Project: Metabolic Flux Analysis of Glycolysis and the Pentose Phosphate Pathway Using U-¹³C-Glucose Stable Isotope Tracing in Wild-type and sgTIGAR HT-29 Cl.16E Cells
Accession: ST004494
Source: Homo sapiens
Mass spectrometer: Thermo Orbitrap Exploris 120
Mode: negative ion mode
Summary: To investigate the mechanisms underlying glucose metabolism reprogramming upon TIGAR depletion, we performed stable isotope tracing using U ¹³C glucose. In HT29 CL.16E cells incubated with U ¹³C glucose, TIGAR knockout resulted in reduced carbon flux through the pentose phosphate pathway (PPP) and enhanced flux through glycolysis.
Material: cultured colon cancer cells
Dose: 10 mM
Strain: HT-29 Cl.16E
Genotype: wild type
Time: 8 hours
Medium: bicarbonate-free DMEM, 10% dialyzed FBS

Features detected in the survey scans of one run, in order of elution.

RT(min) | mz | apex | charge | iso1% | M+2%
5.80 | 72.0172 | 7.0e5 | - | - | -
5.80 | 674.7825 | 3.4e5 | - | - | -
5.80 | 576.8050 | 3.3e5 | - | - | -
5.80 | 331.9478 | 3.1e5 | - | - | -
5.80 | 277.0353 | 2.9e5 | - | - | -
5.80 | 772.7594 | 2.9e5 | - | - | -
5.80 | 278.0387 | 2.8e5 | - | - | -
5.80 | 174.9884 | 2.1e5 | - | - | -
5.80 | 278.0317 | 1.7e6 | - | - | -
5.80 | 277.0283 | 1.3e6 | - | - | -
5.80 | 279.0351 | 1.0e6 | - | - | -
5.80 | 72.9931 | 6.1e5 | - | - | -
5.80 | 281.0418 | 6.1e5 | - | - | -
5.80 | 274.0253 | 3.8e5 | 1 | 16 | 95
5.80 | 247.0320 | 3.8e5 | - | - | -
5.80 | 334.9581 | 3.6e5 | - | - | -
5.80 | 282.0451 | 3.5e5 | 1 | 21 | -
5.80 | 276.0320 | 3.2e5 | - | - | -
5.80 | 411.0217 | 3.0e5 | - | - | -
5.80 | 279.0419 | 2.4e5 | - | - | -
5.80 | 335.9614 | 2.4e5 | - | - | -
5.81 | 408.0117 | 1.4e6 | 1 | 33 | -
5.81 | 402.9949 | 6.3e5 | - | - | -
5.81 | 410.0184 | 5.9e5 | - | - | -
5.81 | 718.0255 | 2.9e5 | 1 | 34 | 49
5.81 | 333.9545 | 2.6e5 | - | - | -
5.81 | 816.0025 | 1.9e5 | - | - | -
5.81 | 73.0206 | 1.3e6 | - | - | -
5.81 | 598.0666 | 9.1e5 | 1 | 38 | -
5.81 | 696.0435 | 9.0e5 | 1 | 45 | 63
5.81 | 74.0239 | 8.8e5 | - | - | -
5.81 | 691.0269 | 5.2e5 | 1 | 13 | -
5.81 | 600.0729 | 3.7e5 | 1 | 49 | -
5.81 | 713.0081 | 1.9e5 | - | - | -
5.82 | 570.0646 | 1.9e6 | - | - | -
5.82 | 565.0479 | 8.4e5 | 1 | 13 | -
5.82 | 593.0497 | 4.3e5 | - | - | -
5.82 | 130.0874 | 3.5e5 | - | - | -
5.82 | 545.9811 | 3.4e5 | - | - | -
5.82 | 550.9977 | 3.0e5 | 1 | 55 | -
5.82 | 203.0230 | 2.4e5 | - | - | -
5.82 | 547.9228 | 2.1e5 | - | - | -
5.82 | 328.0454 | 2.0e5 | - | - | -
5.82 | 449.9462 | 1.8e5 | - | - | -
5.82 | 241.0119 | 8.7e5 | - | - | -
5.82 | 92.0345 | 4.0e5 | - | - | -
5.82 | 809.1025 | 3.8e5 | 1 | 33 | 51
5.82 | 453.0210 | 3.7e5 | 1 | 28 | -
5.82 | 513.0294 | 3.3e5 | - | - | -
5.82 | 427.9641 | 3.0e5 | - | - | -
5.82 | 448.0042 | 2.9e5 | - | - | -
5.83 | 201.0255 | 1.4e6 | - | - | -
5.83 | 430.0356 | 5.4e5 | - | - | -
5.83 | 664.0565 | 2.6e5 | 1 | 44 | -
5.83 | 508.0125 | 2.5e5 | - | - | -
5.83 | 659.0398 | 2.4e5 | - | - | -
5.83 | 514.0324 | 1.9e5 | - | - | -
5.83 | 195.0330 | 5.6e5 | - | - | -
5.83 | 74.9998 | 4.0e5 | - | - | -
5.83 | 642.0747 | 3.4e5 | 1 | 58 | -
5.83 | 637.0578 | 3.2e5 | - | - | -
5.83 | 429.0321 | 3.0e5 | - | - | -
5.83 | 850.0356 | 2.6e5 | - | - | -
5.83 | 90.0278 | 1.8e5 | - | - | -
5.83 | 138.0286 | 1.8e5 | - | - | -
5.83 | 198.9179 | 9.3e5 | - | - | -
5.83 | 730.0770 | 7.0e5 | - | - | -
5.83 | 150.9707 | 4.3e5 | - | - | -
5.84 | 232.0105 | 1.5e6 | 1 | 5 | -
5.84 | 158.9254 | 1.5e6 | - | - | -
5.84 | 519.0412 | 1.3e6 | 1 | 9 | -
5.84 | 941.1124 | 4.9e5 | 1 | 33 | -
5.84 | 91.0311 | 3.7e5 | - | - | -
5.84 | 102.9703 | 2.9e5 | - | - | -
5.84 | 80.9633 | 2.9e5 | - | - | -
5.84 | 409.9536 | 2.7e5 | - | - | -
5.84 | 387.9717 | 2.3e5 | - | - | -
5.84 | 377.0337 | 1.9e5 | - | - | -
5.84 | 997.6417 | 1.9e5 | - | - | -
5.84 | 654.0822 | 1.4e6 | 1 | 14 | 4
5.84 | 501.0307 | 1.3e6 | 1 | 11 | -
5.84 | 443.0462 | 1.1e6 | 1 | 13 | -
5.84 | 403.0537 | 3.9e5 | - | - | -
5.84 | 200.9472 | 3.5e5 | - | - | -
5.84 | 379.5421 | 2.8e5 | 2 | 72 | -
5.84 | 760.0912 | 2.2e5 | 1 | 67 | -
5.84 | 274.0086 | 2.2e5 | - | - | -
5.84 | 948.6534 | 2.1e5 | - | - | -
5.84 | 70.2337 | 2.0e5 | - | - | -
5.84 | 959.6443 | 1.9e5 | - | - | -
5.84 | 903.1152 | 1.8e5 | - | - | -
5.85 | 865.1180 | 1.3e6 | 1 | 21 | -
5.85 | 311.9769 | 8.1e5 | - | - | -
5.85 | 112.0121 | 4.8e5 | - | - | -
5.85 | 963.0947 | 4.4e5 | 1 | 33 | -
5.85 | 271.9843 | 4.1e5 | - | - | -
5.85 | 523.0126 | 3.9e5 | - | - | -
5.85 | 887.1002 | 3.3e5 | - | - | -
5.85 | 614.0893 | 2.8e5 | - | - | -
5.85 | 476.0782 | 2.6e5 | - | - | -
5.85 | 712.0660 | 2.4e5 | - | - | -
5.85 | 345.0087 | 2.0e5 | - | - | -
5.85 | 1008.6329 | 1.8e5 | - | - | -
5.85 | 133.0177 | 1.8e5 | - | - | -
5.85 | 308.0055 | 8.7e5 | - | - | -
5.85 | 752.0596 | 6.7e5 | - | - | -
5.85 | 87.0087 | 4.1e5 | - | - | -
5.85 | 115.0222 | 3.5e5 | - | - | -
5.85 | 197.0398 | 3.1e5 | - | - | -
5.86 | 676.0642 | 3.4e5 | - | - | -
5.86 | 985.0766 | 2.6e5 | - | - | -
5.86 | 244.9973 | 2.4e5 | - | - | -
5.86 | 541.0231 | 6.8e5 | - | - | -
5.86 | 113.0155 | 5.6e5 | - | - | -
5.86 | 134.0472 | 3.8e5 | - | - | -
5.86 | 774.0418 | 3.7e5 | 1 | 15 | -
5.86 | 300.8662 | 2.4e5 | - | - | -
5.86 | 364.9677 | 2.4e5 | - | - | -
5.86 | 405.9823 | 1.8e5 | - | - | -
5.87 | 112.0517 | 1.3e6 | - | - | -
5.87 | 196.0365 | 7.2e5 | - | - | -
5.87 | 329.9874 | 6.1e5 | - | - | -
5.87 | 563.0051 | 4.1e5 | - | - | -
5.87 | 639.0001 | 2.8e5 | - | - | -
5.87 | 497.1018 | 2.4e5 | - | - | -
5.87 | 872.0180 | 2.0e5 | - | - | -
5.87 | 894.0005 | 1.9e5 | - | - | -
5.87 | 796.0228 | 1.8e5 | - | - | -
5.87 | 111.0088 | 1.9e6 | - | - | -
5.87 | 194.9465 | 7.7e5 | - | - | -
5.87 | 112.0121 | 6.3e5 | - | - | -
5.87 | 351.9692 | 5.3e5 | - | - | -
5.87 | 660.9826 | 3.3e5 | - | - | -
5.87 | 114.0188 | 3.2e5 | - | - | -
5.87 | 296.8948 | 3.0e5 | - | - | -
5.87 | 427.9641 | 2.6e5 | - | - | -
5.87 | 175.0158 | 2.0e5 | - | - | -
5.87 | 780.9416 | 1.8e5 | - | - | -
5.87 | 682.9643 | 1.8e5 | - | - | -
5.88 | 195.0331 | 8.9e5 | - | - | -
5.88 | 318.8767 | 5.0e5 | - | - | -
5.88 | 197.0398 | 3.3e5 | - | - | -
5.88 | 449.9463 | 2.3e5 | - | - | -
5.88 | 547.9231 | 2.3e5 | - | - | -
5.88 | 471.9281 | 2.2e5 | - | - | -
5.88 | 154.9656 | 1.8e5 | - | - | -
5.88 | 569.9049 | 1.8e5 | - | - | -
5.88 | 116.0071 | 5.4e5 | - | - | -
5.88 | 219.0623 | 1.9e5 | - | - | -
5.89 | 216.9284 | 3.4e5 | - | - | -
5.89 | 203.0230 | 2.4e5 | - | - | -
5.89 | 92.0345 | 2.3e5 | - | - | -
5.89 | 336.8874 | 3.5e5 | - | - | -
5.89 | 121.0295 | 2.0e5 | - | - | -
5.90 | 456.8461 | 3.5e5 | - | - | -
5.90 | 134.8947 | 3.6e5 | - | - | -
5.90 | 203.0230 | 2.7e5 | - | - | -
5.91 | 194.9058 | 3.3e5 | - | - | -
5.91 | 121.0295 | 2.9e5 | - | - | -
5.91 | 238.9104 | 2.5e5 | - | - | -
5.91 | 576.8050 | 2.0e5 | - | - | -
5.91 | 175.0158 | 6.3e5 | - | - | -
5.91 | 132.0293 | 5.9e5 | - | - | -
5.91 | 87.0362 | 4.1e5 | - | - | -
5.91 | 88.0395 | 4.0e5 | - | - | -
5.91 | 131.0260 | 2.8e5 | - | - | -
5.92 | 165.0193 | 4.2e5 | - | - | -
5.92 | 260.8924 | 3.0e5 | - | - | -
5.92 | 119.0171 | 1.0e6 | - | - | -
5.92 | 116.9286 | 3.7e5 | - | - | -
5.92 | 134.8947 | 3.2e5 | - | - | -
5.92 | 176.0192 | 2.8e5 | - | - | -
5.92 | 178.0259 | 8.3e5 | - | - | -
5.92 | 134.0472 | 6.6e5 | - | - | -
5.92 | 200.9546 | 2.1e5 | - | - | -
5.93 | 265.0426 | 1.9e6 | - | - | -
5.93 | 201.0255 | 1.6e6 | - | - | -
5.93 | 89.0429 | 1.3e6 | - | - | -
5.93 | 134.0361 | 7.9e5 | - | - | -
5.93 | 114.0188 | 6.6e5 | - | - | -
5.93 | 385.0014 | 2.4e5 | - | - | -
5.93 | 87.0362 | 1.6e6 | - | - | -
5.93 | 112.0122 | 1.2e6 | - | - | -
5.94 | 129.0194 | 1.7e6 | - | - | -
5.94 | 71.0139 | 1.7e6 | - | - | -
5.94 | 85.0295 | 1.5e6 | - | - | -
5.94 | 177.0226 | 1.2e6 | - | - | -
5.94 | 131.0261 | 1.0e6 | - | - | -
5.94 | 74.0239 | 9.9e5 | - | - | -
5.94 | 173.0092 | 9.1e5 | 1 | 18 | -
5.94 | 115.0222 | 6.5e5 | - | - | -
5.94 | 72.0172 | 6.0e5 | - | - | -
5.94 | 116.0256 | 3.2e5 | - | - | -
5.94 | 89.0429 | 1.4e6 | - | - | -
5.94 | 178.0259 | 1.1e6 | - | - | -
5.94 | 134.0361 | 8.6e5 | - | - | -
5.94 | 296.0565 | 5.5e5 | - | - | -
5.94 | 176.0192 | 5.0e5 | - | - | -
5.94 | 179.0293 | 4.5e5 | - | - | -
5.95 | 194.9058 | 4.4e5 | - | - | -
5.96 | 137.0277 | 1.7e6 | - | - | -
5.96 | 134.0472 | 7.3e5 | - | - | -
5.96 | 364.9607 | 2.2e5 | - | - | -
5.96 | 282.9577 | 4.9e5 | - | - | -
5.96 | 342.8953 | 2.2e5 | - | - | -
5.97 | 194.9059 | 5.3e5 | - | - | -
5.97 | 116.9286 | 4.4e5 | - | - | -
5.97 | 146.9660 | 4.0e5 | - | - | -
5.97 | 118.0139 | 1.8e6 | - | - | -
5.97 | 327.0705 | 3.6e5 | - | - | -
5.98 | 193.0264 | 1.4e6 | - | - | -
5.98 | 112.0517 | 1.0e6 | - | - | -
5.98 | 195.0331 | 5.2e5 | - | - | -
5.98 | 116.0071 | 8.1e5 | - | - | -
5.98 | 178.9727 | 3.2e5 | - | - | -
5.98 | 567.0868 | 2.8e5 | 1 | 16 | -
5.98 | 583.0607 | 2.5e5 | - | - | -
5.99 | 766.1271 | 2.0e5 | - | - | -
5.99 | 728.1710 | 3.3e5 | - | - | -
5.99 | 668.1504 | 2.9e5 | - | - | -
5.99 | 744.1447 | 1.9e5 | - | - | -
5.99 | 241.0595 | 1.8e5 | - | - | -
6.00 | 122.9853 | 7.5e5 | - | - | -
6.00 | 72.9931 | 6.1e5 | - | - | -
6.00 | 193.0650 | 3.7e5 | - | - | -
6.00 | 813.2605 | 8.9e5 | 1 | 29 | -
6.00 | 190.0550 | 8.2e5 | 1 | 21 | -
6.00 | 387.1173 | 3.9e5 | 1 | 15 | -
6.00 | 92.0345 | 3.7e5 | - | - | -
6.00 | 548.1909 | 3.3e5 | - | - | -
6.00 | 74.9998 | 3.3e5 | - | - | -
6.01 | 646.1678 | 8.5e5 | 1 | 16 | -
6.01 | 829.2339 | 7.0e5 | - | - | -
6.01 | 974.3436 | 5.8e5 | 1 | 37 | 11
6.01 | 1012.2992 | 3.6e5 | 1 | 32 | -
6.01 | 205.0737 | 3.1e5 | - | - | -
6.01 | 169.0465 | 1.4e6 | - | - | -
6.01 | 145.0619 | 1.2e6 | 1 | 15 | 24
6.01 | 122.9853 | 1.0e6 | - | - | -
6.01 | 89.0244 | 8.0e5 | - | - | -
6.01 | 731.2569 | 3.6e5 | 1 | 26 | -
6.01 | 425.1459 | 3.5e5 | - | - | -
6.01 | 194.0684 | 3.0e5 | - | - | -
6.01 | 851.2160 | 2.7e5 | - | - | -
6.01 | 153.0306 | 1.8e5 | - | - | -
6.02 | 74.0247 | 1.9e6 | 1 | 3 | 9
6.02 | 791.2780 | 1.8e6 | 1 | 27 | 8
6.02 | 192.0618 | 1.5e6 | - | - | -
6.02 | 630.1939 | 1.2e6 | - | - | -
6.02 | 202.0788 | 9.5e5 | 1 | 18 | -
6.02 | 193.0651 | 9.4e5 | - | - | -
6.02 | 72.9931 | 5.5e5 | - | - | -
6.02 | 171.0411 | 4.8e5 | - | - | -
6.02 | 197.0398 | 3.2e5 | - | - | -
6.02 | 91.0311 | 3.1e5 | - | - | -
6.02 | 73.0407 | 2.9e5 | - | - | -
6.02 | 172.0008 | 2.4e5 | - | - | -
6.02 | 218.0354 | 1.8e5 | - | - | -
6.02 | 280.0356 | 8.8e5 | - | - | -
6.02 | 402.9949 | 7.3e5 | 1 | 16 | -
6.02 | 196.0365 | 6.4e5 | - | - | -
6.02 | 203.0866 | 5.8e5 | - | - | -
6.02 | 185.0568 | 5.1e5 | 1 | 14 | 29
6.02 | 128.0354 | 5.0e5 | - | - | -
6.02 | 201.0710 | 3.8e5 | 1 | 23 | 22
6.02 | 91.0504 | 3.2e5 | - | - | -
6.02 | 408.0116 | 1.4e6 | 1 | 34 | -
6.02 | 410.0184 | 7.2e5 | - | - | -
6.02 | 996.3259 | 4.3e5 | 1 | 39 | -
6.02 | 168.9894 | 3.5e5 | - | - | -
6.02 | 914.3227 | 2.4e5 | - | - | -
6.02 | 360.5279 | 1.9e5 | - | - | -
6.03 | 207.0807 | 3.8e5 | - | - | -
6.03 | 411.0217 | 3.6e5 | - | - | -
6.03 | 194.0297 | 3.3e5 | - | - | -
6.03 | 631.1975 | 2.8e5 | 1 | 26 | -
6.03 | 690.2165 | 2.7e5 | - | - | -
6.03 | 206.0774 | 2.3e5 | - | - | -
6.03 | 208.0841 | 2.1e5 | - | - | -
6.03 | 111.0088 | 1.6e6 | - | - | -
6.03 | 134.0370 | 4.1e5 | - | - | -
6.03 | 197.0398 | 3.1e5 | - | - | -
6.04 | 119.0173 | 1.4e6 | - | - | -
6.04 | 175.0360 | 4.0e5 | - | - | -
6.04 | 133.0335 | 2.8e5 | - | - | -
6.04 | 895.2631 | 2.0e5 | - | - | -
6.05 | 134.0472 | 5.9e5 | - | - | -
6.05 | 113.0155 | 5.2e5 | - | - | -
6.05 | 135.0403 | 1.3e6 | - | - | -
6.05 | 134.0370 | 1.3e6 | - | - | -
6.05 | 91.0504 | 3.9e5 | - | - | -
6.05 | 177.0428 | 3.2e5 | - | - | -
6.05 | 197.0398 | 3.0e5 | - | - | -
6.05 | 246.0732 | 2.6e5 | 1 | 18 | -
6.05 | 91.0311 | 2.5e5 | - | - | -
6.06 | 88.0404 | 5.2e5 | - | - | -
6.06 | 327.0705 | 3.3e5 | - | - | -
6.06 | 178.0461 | 3.0e5 | - | - | -
6.06 | 118.0510 | 1.9e5 | - | - | -
6.06 | 135.0405 | 1.1e6 | - | - | -
6.06 | 712.1972 | 5.2e5 | - | - | -
6.06 | 178.9727 | 2.6e5 | - | - | -
6.06 | 750.1532 | 2.5e5 | - | - | -
6.06 | 204.9883 | 2.4e5 | - | - | -
6.07 | 93.0094 | 1.8e5 | - | - | -
6.08 | 154.0622 | 4.0e5 | - | - | -
6.08 | 545.1048 | 2.5e5 | - | - | -
6.08 | 551.1130 | 2.3e5 | - | - | -
6.08 | 201.0255 | 1.6e6 | - | - | -
6.09 | 116.0071 | 5.6e5 | - | - | -
6.09 | 529.1310 | 5.1e5 | - | - | -
6.09 | 259.0224 | 1.3e6 | 1 | 7 | -
6.10 | 196.0365 | 4.0e5 | - | - | -
6.10 | 92.0345 | 2.6e5 | - | - | -
6.11 | 567.0869 | 2.9e5 | 1 | 18 | -
6.12 | 264.0392 | 2.4e5 | - | - | -
6.12 | 197.0398 | 2.3e5 | - | - | -
6.12 | 92.0345 | 2.0e5 | - | - | -
6.13 | 203.0230 | 2.4e5 | - | - | -
6.13 | 134.8947 | 2.3e5 | - | - | -
6.13 | 203.0148 | 2.2e5 | - | - | -
6.13 | 172.0008 | 2.0e5 | - | - | -
6.13 | 319.0436 | 2.0e5 | - | - | -
6.14 | 134.0176 | 1.0e6 | - | - | -
6.14 | 73.0206 | 3.6e5 | - | - | -
6.14 | 128.0353 | 2.6e5 | - | - | -
6.15 | 113.0155 | 9.1e5 | - | - | -
6.15 | 236.9880 | 3.0e5 | - | - | -
6.15 | 358.0843 | 2.9e5 | - | - | -
6.15 | 130.0874 | 2.8e5 | - | - | -
6.15 | 289.1154 | 1.9e5 | 1 | 22 | -
6.15 | 112.0122 | 1.1e6 | - | - | -
6.15 | 197.0399 | 6.2e5 | - | - | -
6.15 | 115.0222 | 6.0e5 | - | - | -
6.15 | 516.1068 | 3.2e5 | 1 | 16 | -
6.15 | 175.0159 | 3.0e5 | 1 | 21 | -
6.15 | 203.0230 | 2.3e5 | - | - | -
6.15 | 439.0963 | 1.8e5 | - | - | -
6.16 | 196.0365 | 1.3e6 | - | - | -
6.16 | 113.0155 | 1.1e6 | - | - | -
6.16 | 216.9093 | 5.9e5 | - | - | -
6.16 | 173.0092 | 5.8e5 | 1 | 9 | -
6.16 | 134.8947 | 4.9e5 | - | - | -
6.16 | 87.0087 | 4.6e5 | - | - | -
6.16 | 116.0256 | 3.3e5 | - | - | -
6.16 | 129.0194 | 3.0e5 | - | - | -
6.16 | 363.0100 | 4.0e5 | - | - | -
6.16 | 275.0083 | 1.9e5 | - | - | -
6.16 | 196.8853 | 5.6e5 | - | - | -
6.17 | 179.8826 | 1.1e6 | - | - | -
6.17 | 196.8854 | 7.9e5 | - | - | -
6.17 | 377.9935 | 7.1e5 | - | - | -
6.17 | 456.8081 | 4.6e5 | - | - | -
6.17 | 176.9169 | 4.5e5 | - | - | -
6.17 | 336.8589 | 4.1e5 | - | - | -
6.17 | 617.8917 | 4.1e5 | - | - | -
6.17 | 79.9573 | 2.8e5 | - | - | -
6.17 | 497.9427 | 2.8e5 | - | - | -
6.17 | 260.8395 | 2.7e5 | 1 | 15 | -
6.17 | 195.9269 | 2.7e5 | - | - | -
6.17 | 737.8417 | 2.2e5 | - | - | -
6.17 | 236.8837 | 2.0e5 | - | - | -
6.17 | 218.9052 | 1.8e5 | - | - | -
6.18 | 174.9374 | 1.1e6 | - | - | -
6.18 | 97.9595 | 5.5e5 | - | - | -
6.18 | 168.9893 | 3.5e5 | - | - | -
6.18 | 295.8936 | 2.4e5 | - | - | -
6.18 | 519.9244 | 2.3e5 | - | - | -
6.18 | 118.9421 | 2.3e5 | - | - | -
6.18 | 261.8348 | 2.2e5 | - | - | -
6.18 | 639.8726 | 2.0e5 | - | - | -
6.18 | 136.8917 | 1.9e5 | - | - | -
6.19 | 111.0088 | 1.7e6 | - | - | -
6.19 | 599.1119 | 1.1e6 | - | - | -
6.19 | 249.0381 | 8.2e5 | - | - | -
6.19 | 600.1153 | 7.9e5 | 1 | 47 | 23
6.19 | 116.9286 | 6.7e5 | - | - | -
6.19 | 593.0917 | 3.7e5 | - | - | -
6.19 | 200.9451 | 3.5e5 | - | - | -
6.19 | 243.0180 | 2.7e5 | - | - | -
6.19 | 260.8733 | 2.3e5 | - | - | -
6.19 | 252.9147 | 2.2e5 | - | - | -
6.19 | 294.9934 | 9.1e5 | - | - | -
6.19 | 594.0951 | 8.3e5 | 1 | 28 | 12
6.19 | 134.8947 | 5.8e5 | - | - | -
6.19 | 297.0002 | 4.9e5 | - | - | -
6.19 | 114.0188 | 4.9e5 | - | - | -
6.19 | 116.0255 | 3.3e5 | - | - | -
6.19 | 196.8948 | 2.7e5 | - | - | -
6.19 | 293.9971 | 2.4e5 | - | - | -
6.19 | 588.0751 | 2.2e5 | 1 | 21 | -
6.19 | 299.0069 | 1.9e5 | - | - | -
6.20 | 196.0365 | 1.2e6 | - | - | -
6.20 | 112.0122 | 1.1e6 | - | - | -
6.20 | 192.0231 | 8.4e5 | - | - | -
6.20 | 173.0092 | 5.3e5 | - | - | -
6.20 | 115.0222 | 5.2e5 | - | - | -
6.20 | 87.0087 | 4.7e5 | - | - | -
6.20 | 146.0459 | 4.7e5 | - | - | -
6.20 | 129.0194 | 2.9e5 | - | - | -
